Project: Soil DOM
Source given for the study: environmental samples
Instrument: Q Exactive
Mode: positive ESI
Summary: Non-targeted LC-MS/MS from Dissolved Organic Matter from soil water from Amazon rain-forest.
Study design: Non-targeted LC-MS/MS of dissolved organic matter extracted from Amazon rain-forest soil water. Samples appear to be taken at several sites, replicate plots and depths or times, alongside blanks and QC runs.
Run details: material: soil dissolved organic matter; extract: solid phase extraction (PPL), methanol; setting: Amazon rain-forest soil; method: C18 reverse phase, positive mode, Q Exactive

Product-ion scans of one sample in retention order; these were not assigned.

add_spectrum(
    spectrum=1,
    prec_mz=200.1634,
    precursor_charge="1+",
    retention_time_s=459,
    msms=[(79.0541, 7), (81.0697, 100), (83.0489, 2), (83.0853, 8), (85.0645, 58), (91.0538, 10), (93.0695, 4), (95.0851, 98), (97.0644, 8), (97.1007, 2), (99.0800, 11), (105.0694, 15), (107.0852, 6), (119.0850, 18), (121.1006, 15), (123.0798, 3), (123.1162, 20), (128.9502, 5), (135.1160, 4), (137.1319, 11), (146.9608, 4), (147.1162, 68), (153.1265, 2), (158.9607, 2), (165.1268, 49), (182.1530, 3), (183.1372, 24), (200.1639, 10)]
)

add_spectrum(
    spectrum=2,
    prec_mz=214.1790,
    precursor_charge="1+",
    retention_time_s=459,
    msms=[(79.0541, 3), (81.0697, 39), (83.0851, 2), (85.0644, 2), (91.0540, 11), (93.0694, 9), (95.0483, 2), (95.0850, 17), (97.0639, 2), (105.0694, 15), (107.0850, 3), (109.1005, 2), (114.0905, 2), (119.0850, 17), (121.1005, 9), (123.0800, 3), (123.1161, 9), (137.1313, 2), (140.9994, 11), (147.1162, 30), (158.0262, 6), (162.1271, 3), (164.1429, 7), (165.1270, 14), (181.9718, 2), (182.1529, 25), (197.1527, 16), (214.1791, 100)]
)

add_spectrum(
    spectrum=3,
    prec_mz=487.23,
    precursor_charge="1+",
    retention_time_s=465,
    msms=[(93.0695, 7), (95.0851, 8), (107.0851, 10), (109.1005, 10), (121.1005, 11), (123.0800, 19), (133.0631, 7), (133.1005, 9), (135.0800, 10), (145.1009, 8), (149.0960, 6), (153.0909, 8), (161.0959, 10), (175.1103, 7), (177.0894, 9), (187.0739, 6), (187.1104, 7), (189.1259, 8), (191.0705, 7), (199.1113, 7), (225.1256, 6), (281.1504, 9), (349.2166, 7), (427.2116, 10), (441.2212, 7), (452.2386, 7), (469.2169, 11), (487.2346, 100)]
)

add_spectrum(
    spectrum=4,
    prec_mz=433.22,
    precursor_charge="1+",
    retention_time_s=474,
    msms=[(81.0698, 32), (95.0854, 34), (97.0644, 41), (107.0851, 100), (109.0643, 75), (109.1006, 36), (119.0847, 81), (121.1005, 37), (123.0797, 76), (135.0798, 44), (139.0752, 36), (145.1006, 33), (147.1164, 32), (149.0960, 37), (151.0747, 46), (159.1161, 40), (161.0957, 87), (163.0750, 34), (171.1163, 34), (173.0959, 74), (175.0742, 37), (175.1110, 47), (177.0899, 33), (281.1516, 40), (309.1824, 33), (355.1895, 35), (369.2042, 75), (415.2101, 79)]
)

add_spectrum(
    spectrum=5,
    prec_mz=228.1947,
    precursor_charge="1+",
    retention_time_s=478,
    msms=[(81.0697, 39), (83.0853, 37), (85.0644, 5), (91.0537, 5), (93.0695, 11), (95.0851, 100), (97.0644, 9), (97.1008, 30), (105.0694, 6), (107.0851, 7), (109.1007, 58), (111.0800, 9), (111.1165, 5), (119.0850, 20), (121.1008, 6), (123.0800, 5), (123.1162, 7), (133.1007, 20), (135.1160, 7), (137.0952, 9), (147.1161, 11), (149.1316, 8), (151.1112, 5), (151.1474, 11), (175.1474, 67), (193.1579, 32), (211.1684, 10), (228.1951, 14)]
)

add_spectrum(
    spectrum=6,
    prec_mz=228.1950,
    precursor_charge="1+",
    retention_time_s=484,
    msms=[(79.0541, 5), (81.0697, 40), (83.0853, 38), (85.0646, 6), (91.0538, 5), (93.0695, 14), (95.0851, 100), (97.0645, 9), (97.1008, 29), (105.0694, 8), (107.0851, 8), (109.1008, 69), (111.0800, 12), (111.1164, 5), (119.0850, 20), (121.1007, 6), (123.0799, 5), (123.1163, 9), (133.1006, 24), (135.1161, 7), (137.0955, 10), (147.1161, 13), (149.1319, 9), (151.1476, 12), (175.1474, 80), (193.1578, 33), (211.1684, 9), (228.1951, 14)]
)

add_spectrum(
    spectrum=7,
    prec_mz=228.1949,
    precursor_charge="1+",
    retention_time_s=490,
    msms=[(79.0540, 5), (81.0696, 41), (83.0852, 38), (85.0645, 5), (91.0538, 6), (93.0695, 13), (95.0851, 100), (97.0643, 9), (97.1007, 28), (105.0693, 7), (107.0850, 9), (109.1007, 64), (111.0799, 11), (111.1162, 4), (119.0849, 19), (121.1006, 6), (123.0798, 5), (123.1161, 8), (133.1005, 21), (135.1161, 7), (137.0954, 8), (147.1160, 13), (149.1318, 7), (151.1474, 12), (175.1473, 77), (193.1577, 31), (211.1683, 10), (228.1948, 14)]
)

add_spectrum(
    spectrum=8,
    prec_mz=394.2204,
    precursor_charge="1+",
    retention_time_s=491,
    msms=[(105.0694, 7), (107.0486, 5), (119.0852, 4), (121.0642, 11), (123.0797, 7), (133.0642, 100), (135.0798, 17), (145.0641, 100), (147.0798, 45), (149.0954, 2), (159.0798, 2), (163.0748, 30), (177.0900, 6), (195.1006, 22), (299.1619, 5), (313.1759, 2), (317.1723, 4), (331.1892, 2), (341.1736, 3), (341.2107, 2), (345.1677, 2), (359.1454, 4), (359.1848, 8), (359.2225, 2), (377.1572, 3), (377.1948, 11)]
)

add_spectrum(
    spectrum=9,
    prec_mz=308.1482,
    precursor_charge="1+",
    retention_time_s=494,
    msms=[(81.0696, 1), (93.0695, 1), (95.0853, 2), (107.0851, 1), (116.0523, 46), (137.0410, 2), (172.1146, 35), (173.1317, 1), (204.0871, 2), (209.1527, 1), (217.0848, 2), (259.0952, 2), (308.1483, 100)]
)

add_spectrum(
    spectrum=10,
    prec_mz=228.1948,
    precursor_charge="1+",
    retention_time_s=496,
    msms=[(79.0541, 6), (81.0697, 43), (83.0853, 38), (85.0646, 6), (91.0538, 5), (93.0695, 11), (95.0851, 100), (97.0644, 9), (97.1008, 30), (105.0694, 7), (107.0850, 9), (109.1007, 71), (111.0799, 10), (111.1163, 5), (119.0849, 19), (121.1008, 6), (123.0799, 5), (123.1161, 9), (133.1005, 26), (135.1161, 7), (137.0954, 10), (147.1161, 14), (149.1318, 9), (151.1475, 13), (175.1473, 83), (193.1577, 35), (211.1687, 10), (228.1949, 16)]
)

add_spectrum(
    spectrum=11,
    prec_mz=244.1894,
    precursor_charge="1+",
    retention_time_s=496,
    msms=[(81.0698, 6), (83.0854, 7), (93.0696, 6), (95.0851, 4), (97.0643, 5), (107.0849, 4), (109.1007, 4), (111.0800, 3), (121.1007, 4), (135.1164, 2), (149.1319, 28), (159.1161, 6), (166.1584, 21), (167.1423, 13), (177.1263, 3), (184.1686, 6), (194.1528, 5), (212.1636, 100), (213.1474, 2)]
)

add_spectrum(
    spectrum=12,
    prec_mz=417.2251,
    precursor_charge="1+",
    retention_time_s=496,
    msms=[(95.0851, 44), (119.0850, 15), (123.0799, 39), (125.0958, 15), (131.0850, 27), (133.1007, 27), (135.0796, 13), (145.1008, 14), (147.0796, 16), (157.1004, 16), (159.0798, 75), (161.0959, 62), (172.0876, 14), (173.0951, 49), (187.1105, 26), (209.1311, 15), (213.1268, 14), (225.1277, 13), (227.1428, 15), (229.1212, 14), (243.1375, 15), (255.1725, 16), (265.1568, 38), (283.1676, 75), (301.1784, 100), (329.1735, 40), (399.2149, 37), (417.2279, 54)]
)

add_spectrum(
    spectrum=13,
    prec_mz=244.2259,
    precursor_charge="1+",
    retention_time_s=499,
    msms=[(81.0697, 28), (83.0490, 16), (83.0853, 47), (85.1008, 5), (93.0696, 15), (95.0851, 43), (97.0645, 21), (97.1006, 39), (107.0849, 17), (109.1007, 37), (111.0801, 24), (111.1164, 24), (114.0907, 5), (115.0746, 7), (121.1007, 42), (123.1163, 9), (125.0957, 23), (135.1160, 56), (139.1114, 27), (149.1318, 26), (153.0893, 5), (153.1266, 23), (191.1785, 100), (209.1535, 7), (209.1894, 62), (226.2158, 35), (227.2000, 7), (244.2265, 21)]
)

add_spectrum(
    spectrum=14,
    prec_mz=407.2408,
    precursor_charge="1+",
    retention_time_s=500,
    msms=[(93.0696, 15), (95.0851, 20), (99.0799, 15), (107.0849, 22), (109.0644, 16), (109.1007, 14), (119.0851, 23), (121.1007, 19), (123.0797, 29), (125.0955, 26), (133.1005, 14), (135.0799, 28), (137.0954, 16), (145.1002, 21), (149.0953, 14), (161.0957, 15), (163.1110, 28), (165.0905, 13), (171.1157, 13), (173.0955, 14), (255.1730, 20), (259.1678, 13), (273.1828, 13), (275.1631, 15), (283.1676, 35), (301.1777, 68), (371.2198, 22), (389.2311, 100)]
)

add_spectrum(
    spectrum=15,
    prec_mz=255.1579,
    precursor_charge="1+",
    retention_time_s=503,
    msms=[(95.0851, 4), (107.0851, 2), (109.1007, 16), (111.0799, 2), (125.0956, 4), (135.0799, 4), (137.0955, 6), (139.0747, 12), (149.1319, 11), (151.1475, 11), (153.0904, 2), (167.1422, 8), (175.1474, 2), (191.1423, 4), (193.1578, 4), (195.1370, 100), (255.1580, 10)]
)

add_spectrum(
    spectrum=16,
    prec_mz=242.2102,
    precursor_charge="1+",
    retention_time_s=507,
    msms=[(81.0696, 42), (83.0492, 7), (83.0852, 38), (93.0694, 7), (95.0851, 100), (97.1007, 45), (97.9873, 5), (107.0847, 11), (109.1006, 55), (111.0800, 10), (119.0853, 6), (123.1165, 36), (133.1005, 9), (137.1323, 6), (147.1164, 7), (159.9683, 7), (171.8606, 5), (177.9780, 7), (179.1787, 22), (189.1625, 38), (207.1724, 9), (213.0906, 5), (225.1846, 9), (242.2103, 28)]
)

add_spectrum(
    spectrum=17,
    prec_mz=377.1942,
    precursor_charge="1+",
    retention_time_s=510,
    msms=[(81.0695, 10), (95.0852, 10), (105.0694, 15), (119.0847, 11), (121.0641, 14), (123.0800, 12), (125.0957, 9), (133.0643, 100), (135.0800, 29), (145.0643, 82), (147.0796, 27), (149.0955, 9), (157.1006, 11), (159.1168, 11), (165.0910, 10), (215.1049, 9), (243.1375, 11), (271.1684, 10), (299.1604, 13), (313.1775, 11), (317.1718, 10), (327.1568, 13), (331.1883, 11), (341.1755, 16), (341.2135, 10), (359.1845, 39), (360.1860, 9), (377.1949, 83)]
)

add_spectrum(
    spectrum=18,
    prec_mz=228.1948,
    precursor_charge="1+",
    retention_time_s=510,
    msms=[(79.0541, 6), (81.0697, 30), (83.0853, 10), (91.0537, 7), (93.0695, 8), (95.0851, 45), (97.0643, 7), (97.1010, 3), (99.0799, 1), (105.0694, 8), (107.0853, 4), (109.1007, 9), (111.0802, 3), (114.0908, 2), (119.0851, 14), (121.1008, 1), (123.0799, 2), (133.1005, 13), (135.1162, 7), (137.1317, 2), (149.1320, 3), (161.1319, 20), (175.1472, 4), (178.1580, 6), (179.1424, 8), (196.1686, 26), (211.1684, 14), (228.1950, 100)]
)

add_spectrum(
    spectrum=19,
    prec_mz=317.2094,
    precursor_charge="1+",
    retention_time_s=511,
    msms=[(95.0849, 4), (105.0692, 4), (119.0850, 9), (143.0843, 3), (145.1004, 34), (147.1161, 17), (161.0956, 4), (166.0938, 4), (173.0953, 6), (175.1120, 3), (183.1158, 14), (185.1313, 14), (190.0933, 3), (197.1317, 6), (211.1470, 20), (215.1071, 4), (222.1198, 3), (225.1274, 3), (225.1631, 13), (239.1420, 6), (243.1361, 4), (253.1929, 4), (257.1523, 12), (285.1450, 4), (299.1627, 9), (299.1982, 14), (302.1413, 3), (317.2097, 100)]
)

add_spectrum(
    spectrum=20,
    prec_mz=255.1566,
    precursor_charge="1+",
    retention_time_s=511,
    msms=[(93.0693, 2), (95.0853, 8), (107.0852, 2), (109.1007, 18), (111.0798, 3), (121.1007, 2), (125.0957, 7), (130.1587, 6), (135.0799, 3), (135.1159, 2), (137.0954, 7), (139.0747, 13), (149.1318, 12), (151.1476, 8), (167.1425, 8), (173.1638, 3), (175.1471, 3), (177.1263, 3), (191.1427, 4), (195.1371, 100), (237.1496, 2), (255.1586, 31)]
)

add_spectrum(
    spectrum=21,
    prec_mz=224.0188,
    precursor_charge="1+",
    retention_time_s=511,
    msms=[(90.9475, 1), (113.9632, 4), (131.9737, 1), (136.0209, 1), (141.9580, 5), (148.0209, 11), (159.9685, 5), (162.0366, 11), (166.9850, 13), (167.9929, 22), (179.9927, 2), (181.0005, 5), (182.0084, 15), (190.0311, 2), (191.0386, 2), (224.0190, 100)]
)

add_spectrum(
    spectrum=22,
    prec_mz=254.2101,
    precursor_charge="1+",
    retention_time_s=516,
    msms=[(79.0543, 4), (81.0696, 26), (83.0490, 20), (83.0852, 6), (84.0452, 3), (93.0696, 19), (93.9358, 3), (95.0852, 61), (97.0643, 7), (97.1004, 6), (107.0850, 14), (109.1007, 52), (121.1008, 21), (123.1162, 7), (135.1162, 19), (137.1317, 4), (138.0345, 4), (149.1318, 7), (179.1425, 18), (191.1414, 4), (191.1788, 19), (209.1891, 100), (237.1841, 46), (251.2477, 4), (254.2108, 23)]
)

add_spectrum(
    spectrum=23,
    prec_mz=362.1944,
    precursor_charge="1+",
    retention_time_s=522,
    msms=[(81.0697, 7), (83.0126, 7), (83.0853, 8), (85.0647, 3), (88.0391, 3), (91.0538, 8), (111.0801, 10), (117.0570, 5), (123.1164, 5), (128.0699, 12), (132.0801, 100), (134.0959, 19), (139.1110, 16), (150.0908, 27), (160.0750, 43), (167.1058, 17), (178.0855, 30), (184.0964, 5), (194.1531, 3), (196.0963, 5), (204.0650, 3), (210.1481, 7), (216.1013, 12), (238.1433, 3), (256.1530, 13), (260.0906, 5), (344.1852, 16), (362.1952, 55)]
)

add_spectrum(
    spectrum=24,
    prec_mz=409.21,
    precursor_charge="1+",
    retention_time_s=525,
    msms=[(132.0798, 5), (134.0954, 6), (144.0800, 2), (172.0749, 13), (174.1270, 100), (192.1011, 22), (200.0694, 15), (272.1649, 2), (282.1473, 10), (310.1420, 16), (361.1519, 5), (365.2205, 45), (365.2640, 2), (366.2046, 14), (376.1772, 3), (379.0784, 5), (391.2012, 7), (394.1004, 3), (409.2065, 9)]
)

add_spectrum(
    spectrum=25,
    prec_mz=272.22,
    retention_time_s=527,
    msms=[(81.0697, 7), (83.0853, 5), (93.0695, 3), (95.0851, 12), (97.1008, 4), (107.0850, 3), (109.1007, 9), (111.1163, 2), (114.0907, 2), (121.1007, 7), (123.1162, 3), (124.1117, 4), (135.1161, 7), (138.1270, 7), (149.1320, 3), (152.1426, 7), (166.1583, 4), (191.1787, 9), (195.1371, 12), (208.2051, 21), (209.1888, 4), (218.1900, 4), (226.2162, 3), (236.1998, 6), (254.2102, 100), (255.1573, 5)]
)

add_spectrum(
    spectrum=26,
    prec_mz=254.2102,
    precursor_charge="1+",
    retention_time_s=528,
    msms=[(81.0697, 14), (83.0855, 4), (95.0851, 22), (97.0646, 3), (97.1009, 4), (107.0852, 4), (109.1006, 23), (111.0798, 3), (121.1004, 10), (124.1116, 4), (135.1162, 13), (138.1272, 5), (149.1318, 4), (152.1431, 13), (166.1581, 5), (191.1788, 7), (208.2053, 26), (218.1888, 4), (226.2151, 4), (236.1995, 4), (245.7390, 3), (254.2104, 100)]
)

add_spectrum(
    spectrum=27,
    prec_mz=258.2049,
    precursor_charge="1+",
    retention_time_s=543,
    msms=[(81.0696, 11), (83.0852, 8), (93.0694, 4), (95.0850, 9), (97.0642, 3), (97.1006, 6), (107.0849, 9), (109.1006, 2), (111.0798, 3), (121.1004, 7), (124.1113, 2), (125.0953, 2), (131.0847, 3), (135.1160, 2), (163.1472, 24), (173.1315, 10), (180.1736, 27), (181.1576, 11), (191.1419, 2), (198.1840, 4), (208.1684, 8), (226.1789, 100), (258.2047, 2)]
)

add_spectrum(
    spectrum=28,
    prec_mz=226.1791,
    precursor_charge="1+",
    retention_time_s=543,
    msms=[(79.0540, 6), (81.0696, 25), (83.0852, 22), (93.0694, 11), (95.0851, 22), (97.0643, 7), (97.1007, 16), (100.0751, 5), (107.0850, 19), (109.1007, 5), (110.0959, 5), (111.0799, 7), (114.0907, 5), (121.1005, 16), (123.1161, 3), (124.1114, 9), (125.0954, 4), (131.0848, 4), (135.1160, 4), (138.1270, 6), (163.1474, 34), (173.1317, 10), (180.1737, 80), (181.1577, 12), (190.1580, 4), (198.1841, 10), (208.1685, 11), (226.1791, 100)]
)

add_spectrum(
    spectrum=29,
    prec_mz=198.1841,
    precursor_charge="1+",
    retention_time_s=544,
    msms=[(79.0542, 2), (81.0696, 22), (83.0853, 60), (85.0644, 5), (86.0597, 10), (86.0961, 2), (91.0538, 35), (93.0693, 10), (95.0851, 20), (97.0644, 16), (97.1008, 40), (100.0751, 18), (107.0849, 31), (109.1008, 12), (111.0799, 18), (114.0908, 22), (121.1005, 16), (123.1163, 10), (125.0953, 12), (128.1066, 10), (135.1163, 9), (139.1110, 2), (139.1473, 7), (142.1219, 6), (156.1745, 8), (163.1474, 80), (181.1579, 48), (198.1842, 100)]
)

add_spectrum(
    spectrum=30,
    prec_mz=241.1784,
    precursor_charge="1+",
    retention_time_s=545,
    msms=[(79.0541, 12), (81.0696, 40), (83.0853, 28), (91.0540, 14), (93.0695, 24), (95.0851, 46), (97.0644, 26), (97.1008, 14), (105.0696, 11), (107.0850, 39), (109.1008, 16), (111.0799, 18), (119.0847, 11), (121.1006, 47), (125.0956, 4), (131.0850, 26), (135.1162, 13), (145.1008, 19), (147.1162, 61), (163.1113, 4), (163.1474, 40), (173.1322, 10), (177.1631, 4), (181.1580, 13), (187.1472, 66), (205.1580, 19), (223.1684, 100), (241.1798, 18)]
)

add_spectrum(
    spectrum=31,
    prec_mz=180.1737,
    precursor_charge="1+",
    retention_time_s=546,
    msms=[(97.9909, 100), (107.0846, 6), (113.9635, 7), (116.0014, 93), (134.0117, 26), (139.0173, 8), (180.1737, 62)]
)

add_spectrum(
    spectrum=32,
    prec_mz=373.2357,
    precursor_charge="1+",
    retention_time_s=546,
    msms=[(107.0852, 11), (111.0799, 6), (121.1008, 6), (135.0797, 6), (139.0741, 5), (147.0799, 6), (147.1163, 5), (149.0958, 11), (157.1001, 4), (159.1165, 4), (161.1316, 5), (171.1159, 11), (187.1106, 12), (187.1469, 5), (189.1257, 9), (199.1481, 5), (213.1261, 14), (225.1246, 4), (231.1732, 5), (241.1572, 24), (259.1675, 15), (269.1527, 21), (285.1822, 6), (287.1645, 20), (327.2314, 5), (345.2428, 6), (355.2252, 32), (373.2361, 100)]
)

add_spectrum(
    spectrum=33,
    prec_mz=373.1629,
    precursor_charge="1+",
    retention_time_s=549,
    msms=[(125.0592, 91), (131.0485, 34), (131.0850, 18), (135.0434, 91), (139.0748, 28), (147.0436, 15), (149.0593, 48), (153.0539, 44), (159.0798, 48), (161.0594, 26), (165.0541, 16), (167.0694, 9), (179.0692, 9), (185.0797, 27), (187.0744, 29), (191.1057, 35), (201.0906, 15), (219.1008, 16), (253.1212, 16), (263.1050, 19), (281.1153, 17), (287.1256, 14), (295.1309, 14), (300.0970, 9), (313.1407, 22), (323.1275, 17), (341.1384, 33), (373.1591, 100)]
)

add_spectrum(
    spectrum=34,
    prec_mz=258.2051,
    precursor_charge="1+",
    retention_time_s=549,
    msms=[(81.0697, 8), (83.0853, 7), (93.0695, 2), (95.0850, 7), (97.1009, 5), (107.0852, 8), (121.1006, 9), (163.1476, 18), (173.1317, 7), (180.1739, 22), (181.1575, 9), (198.1840, 4), (208.1685, 4), (226.1792, 100)]
)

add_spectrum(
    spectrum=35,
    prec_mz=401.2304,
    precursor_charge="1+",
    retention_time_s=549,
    msms=[(95.0850, 5), (107.0852, 5), (133.1009, 4), (135.0797, 6), (143.0851, 3), (148.0384, 4), (161.0954, 22), (165.0901, 3), (171.1166, 3), (173.0952, 5), (187.1102, 3), (223.1108, 4), (254.1376, 4), (267.1737, 12), (277.1584, 4), (281.1161, 3), (283.1664, 4), (285.1839, 11), (295.1679, 3), (323.1626, 4), (337.2140, 13), (355.2238, 10), (365.2096, 5), (369.1677, 4), (383.1766, 4), (383.2205, 100), (395.9857, 3), (401.2316, 18)]
)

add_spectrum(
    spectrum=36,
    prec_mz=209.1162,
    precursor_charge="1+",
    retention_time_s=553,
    msms=[(84.9594, 100), (85.9627, 11), (102.9698, 19), (120.9802, 13), (125.0587, 2), (125.9855, 12), (126.9892, 6), (143.9961, 26), (145.0000, 15), (150.0650, 10), (153.0540, 2), (162.0067, 2), (163.1111, 3), (181.1217, 5), (191.1051, 7), (209.1161, 18)]
)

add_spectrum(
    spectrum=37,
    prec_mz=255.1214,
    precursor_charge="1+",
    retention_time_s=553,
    msms=[(83.0853, 4), (86.9008, 2), (95.0851, 12), (107.0850, 4), (109.1006, 22), (111.0435, 13), (111.0800, 4), (113.0586, 3), (121.1003, 9), (130.1584, 17), (135.0797, 3), (135.1160, 5), (137.0951, 3), (139.0747, 9), (149.1316, 6), (151.1116, 4), (153.0542, 15), (161.1316, 4), (177.1263, 9), (181.1213, 6), (191.1060, 5), (191.1786, 15), (195.1368, 39), (209.1160, 100), (219.1393, 3), (237.0905, 3), (237.1109, 28), (237.1838, 23)]
)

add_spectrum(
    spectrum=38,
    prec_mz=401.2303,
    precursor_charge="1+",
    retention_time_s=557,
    msms=[(95.0852, 7), (107.0854, 8), (109.1002, 8), (119.0849, 9), (121.1002, 9), (133.1006, 11), (135.0802, 9), (145.0998, 7), (147.0803, 9), (157.1004, 11), (159.1162, 7), (161.0952, 49), (163.1109, 9), (171.1160, 9), (173.0953, 29), (177.0916, 8), (183.1152, 7), (209.1318, 8), (211.1117, 11), (223.1471, 8), (227.1419, 7), (243.1739, 12), (267.1730, 64), (285.1831, 57), (313.1779, 24), (331.1889, 100), (383.2200, 11), (401.2303, 20)]
)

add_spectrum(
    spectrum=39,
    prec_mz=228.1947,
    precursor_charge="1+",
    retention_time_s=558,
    msms=[(79.0540, 5), (81.0696, 40), (83.0852, 35), (85.0644, 6), (91.0537, 6), (93.0694, 12), (95.0850, 100), (97.0642, 8), (97.1006, 26), (105.0693, 7), (107.0849, 8), (109.1006, 64), (111.0798, 10), (111.1161, 5), (119.0848, 19), (121.1005, 6), (123.0797, 5), (123.1161, 8), (133.1004, 23), (135.1160, 7), (137.0953, 8), (147.1160, 13), (149.1317, 7), (151.1473, 11), (175.1471, 68), (193.1575, 28), (211.1681, 8), (228.1946, 12)]
)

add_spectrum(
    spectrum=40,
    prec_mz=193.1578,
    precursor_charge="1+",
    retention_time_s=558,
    msms=[(79.0540, 5), (81.0697, 25), (83.0489, 3), (83.0853, 4), (85.0647, 6), (91.0539, 12), (93.0695, 20), (95.0851, 41), (97.0643, 8), (97.1007, 2), (99.0801, 3), (105.0695, 13), (107.0850, 17), (109.0644, 2), (109.1007, 24), (111.0801, 6), (113.0955, 2), (119.0850, 27), (121.1007, 11), (123.0799, 5), (129.0193, 2), (133.1005, 33), (135.1163, 13), (137.0954, 5), (147.1161, 18), (149.1319, 20), (175.1473, 91), (193.1578, 100)]
)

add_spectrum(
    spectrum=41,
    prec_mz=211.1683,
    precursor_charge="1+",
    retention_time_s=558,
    msms=[(79.0541, 11), (81.0697, 50), (83.0853, 37), (85.0645, 8), (91.0537, 16), (93.0694, 26), (95.0851, 100), (97.0644, 19), (97.1007, 28), (99.0801, 5), (105.0694, 16), (107.0850, 14), (109.1007, 64), (111.0799, 13), (111.1163, 6), (119.0850, 36), (121.1007, 11), (123.0798, 7), (123.1161, 6), (133.1005, 42), (135.1160, 11), (137.0955, 12), (147.1162, 20), (149.1317, 14), (151.1474, 17), (175.1473, 89), (193.1577, 35), (211.1682, 22)]
)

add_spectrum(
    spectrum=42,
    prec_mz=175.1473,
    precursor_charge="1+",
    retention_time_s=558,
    msms=[(79.0540, 4), (81.0697, 12), (88.0211, 4), (91.0538, 11), (93.0694, 11), (95.0851, 11), (105.0694, 15), (107.0851, 6), (109.1006, 2), (119.0850, 28), (121.1007, 2), (130.0315, 3), (131.0849, 2), (133.1005, 28), (147.1161, 18), (175.1473, 100)]
)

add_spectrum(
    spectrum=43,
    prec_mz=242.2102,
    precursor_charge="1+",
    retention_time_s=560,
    msms=[(79.0540, 3), (81.0696, 13), (83.0852, 9), (86.0593, 1), (91.0539, 2), (93.0695, 7), (95.0851, 21), (97.0643, 3), (97.1007, 4), (100.0751, 1), (105.0695, 3), (107.0850, 4), (109.1006, 13), (111.0799, 3), (119.0850, 6), (121.1006, 2), (123.1163, 1), (133.1005, 8), (134.0955, 1), (135.1162, 1), (147.1160, 4), (149.1319, 2), (175.1473, 12), (192.1735, 3), (193.1575, 4), (210.1842, 26), (225.1839, 9), (242.2102, 100)]
)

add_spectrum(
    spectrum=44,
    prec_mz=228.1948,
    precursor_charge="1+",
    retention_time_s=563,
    msms=[(79.0539, 4), (81.0697, 49), (83.0852, 40), (85.0644, 5), (93.0694, 12), (95.0851, 100), (97.0642, 8), (97.1007, 27), (105.0695, 4), (107.0850, 8), (109.1007, 69), (111.0799, 10), (117.9586, 4), (119.0848, 20), (121.1010, 9), (123.0798, 8), (123.1164, 4), (133.1003, 16), (137.0957, 10), (147.1160, 12), (149.1321, 9), (151.1476, 11), (163.9388, 3), (163.9644, 8), (175.1474, 69), (193.1580, 24), (211.1687, 10), (228.1947, 13)]
)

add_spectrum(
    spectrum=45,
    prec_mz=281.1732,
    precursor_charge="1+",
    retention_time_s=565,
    msms=[(95.0853, 7), (99.0072, 8), (107.0850, 3), (109.1006, 3), (111.0799, 7), (121.1005, 5), (133.1008, 6), (141.0539, 78), (163.1108, 6), (175.1472, 14), (177.1628, 16), (193.1581, 3), (221.1526, 4), (235.1683, 100), (249.1473, 3), (263.1645, 5), (281.1737, 19)]
)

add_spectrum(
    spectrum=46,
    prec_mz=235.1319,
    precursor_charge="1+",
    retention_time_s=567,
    msms=[(93.0695, 2), (105.0694, 3), (119.0846, 2), (122.9246, 2), (123.0434, 2), (123.0811, 2), (133.1007, 4), (137.0580, 2), (147.1160, 3), (151.0744, 9), (159.1160, 2), (161.0589, 10), (161.0953, 3), (161.9095, 2), (162.0670, 2), (170.9571, 6), (175.0752, 6), (175.1109, 6), (179.0695, 66), (188.1497, 1), (189.1278, 3), (189.1622, 2), (193.0849, 2), (193.1212, 2), (194.1165, 4), (217.1216, 15), (217.1567, 3), (235.1319, 100)]
)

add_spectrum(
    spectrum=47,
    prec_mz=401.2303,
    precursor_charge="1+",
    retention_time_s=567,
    msms=[(105.0694, 9), (107.0851, 14), (109.1009, 8), (119.0851, 12), (121.1007, 8), (133.1005, 12), (135.0797, 7), (143.0847, 8), (145.1007, 9), (147.0798, 9), (157.1003, 8), (159.0798, 11), (161.0954, 34), (173.0951, 24), (175.1109, 9), (177.0899, 7), (211.1109, 14), (213.1262, 8), (225.1263, 10), (227.1415, 14), (239.1784, 11), (241.1575, 8), (243.1728, 17), (257.1894, 9), (267.1731, 70), (285.1832, 47), (313.1785, 24), (331.1888, 100)]
)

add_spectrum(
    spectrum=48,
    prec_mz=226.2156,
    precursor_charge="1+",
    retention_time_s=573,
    msms=[(84.9595, 11), (91.0538, 4), (102.9699, 1), (105.0330, 1), (114.9559, 5), (115.9634, 3), (116.0014, 1), (116.9713, 2), (120.9800, 1), (132.9661, 3), (134.0120, 1), (139.9874, 3), (143.9961, 4), (161.9690, 8), (162.0068, 17), (180.0180, 2), (184.9853, 1), (185.0224, 1), (226.2157, 100)]
)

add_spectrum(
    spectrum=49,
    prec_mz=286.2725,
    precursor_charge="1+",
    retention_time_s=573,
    msms=[(86.0598, 6), (100.0752, 13), (268.2621, 100), (269.1510, 3), (286.2732, 27)]
)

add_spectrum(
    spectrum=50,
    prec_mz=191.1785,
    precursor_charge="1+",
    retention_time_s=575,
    msms=[(79.0542, 6), (83.0853, 13), (91.0540, 10), (93.0695, 22), (95.0851, 5), (105.0692, 9), (107.0850, 44), (109.1008, 4), (119.0850, 24), (120.0929, 3), (121.1006, 28), (133.1006, 6), (135.1161, 100), (149.1317, 11), (191.1783, 20)]
)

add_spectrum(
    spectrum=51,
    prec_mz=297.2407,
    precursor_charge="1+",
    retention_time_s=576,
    msms=[(81.0697, 11), (83.0853, 23), (93.0696, 16), (95.0486, 3), (95.0851, 22), (97.0644, 4), (97.1007, 4), (107.0850, 44), (109.1007, 27), (111.0798, 7), (119.0854, 6), (121.1005, 29), (125.0950, 4), (133.1002, 4), (135.1161, 100), (137.1321, 6), (141.0902, 7), (144.0832, 4), (149.1320, 15), (153.1266, 21), (174.1296, 4), (191.1784, 25), (209.1892, 18), (215.1563, 5), (232.9256, 4), (250.9386, 4), (279.2301, 4), (297.2379, 24)]
)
